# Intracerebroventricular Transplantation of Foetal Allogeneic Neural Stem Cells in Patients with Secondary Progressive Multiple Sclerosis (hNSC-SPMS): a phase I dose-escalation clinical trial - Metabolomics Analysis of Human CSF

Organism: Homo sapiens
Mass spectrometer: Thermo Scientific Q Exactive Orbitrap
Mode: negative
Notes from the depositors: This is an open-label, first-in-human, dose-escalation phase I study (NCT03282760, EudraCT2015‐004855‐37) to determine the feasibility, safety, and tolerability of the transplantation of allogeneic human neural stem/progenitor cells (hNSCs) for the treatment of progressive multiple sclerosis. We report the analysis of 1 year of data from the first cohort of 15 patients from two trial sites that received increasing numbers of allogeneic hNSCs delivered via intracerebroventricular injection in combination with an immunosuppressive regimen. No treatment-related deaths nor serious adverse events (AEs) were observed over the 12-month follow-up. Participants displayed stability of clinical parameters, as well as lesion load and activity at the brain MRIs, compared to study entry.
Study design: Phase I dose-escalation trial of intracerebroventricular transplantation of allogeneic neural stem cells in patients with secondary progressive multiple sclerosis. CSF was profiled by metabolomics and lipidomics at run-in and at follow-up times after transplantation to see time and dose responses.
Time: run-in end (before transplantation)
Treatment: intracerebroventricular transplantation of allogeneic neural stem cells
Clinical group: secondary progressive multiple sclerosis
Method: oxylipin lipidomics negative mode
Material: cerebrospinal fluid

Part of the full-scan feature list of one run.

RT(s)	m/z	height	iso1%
277	316.0570	7.0e4	-
277	425.0714	5.5e4	41
277	317.0543	4.9e4	-
277	301.0409	4.4e4	-
277	316.9480	2.6e4	-
278	243.1965	9.6e4	16
278	433.0122	8.8e4	34
278	153.1024	3.0e4	-
278	158.8922	2.7e4	-
278	199.1698	2.7e4	-
278	524.2786	2.2e4	-
278	564.3579	2.2e4	-
278	463.2341	5.9e4	-
278	479.0178	5.7e4	35
278	233.0281	3.4e4	-
278	159.0086	2.3e4	-
278	173.0298	2.1e4	-
278	645.0663	2.9e5	52
278	667.0486	1.3e5	59
278	418.9587	1.2e5	39
278	689.0929	9.0e4	50
278	759.0440	7.4e4	64
278	576.9974	5.6e4	39
278	335.1902	5.5e4	-
278	662.0562	3.9e4	57
278	323.1902	3.8e4	-
278	713.0537	3.6e4	56
278	683.0930	3.2e4	-
279	205.1593	7.9e4	-
279	581.0499	3.9e4	61
279	167.0817	3.0e4	-
279	125.0708	2.9e4	-
279	569.0678	2.5e4	-
279	535.3126	2.1e4	-
279	164.0821	3.1e4	-
280	361.2057	3.6e4	-
280	120.9953	3.1e4	-
280	429.1930	2.4e4	-
280	564.3312	6.8e4	29
280	403.0923	4.9e4	-
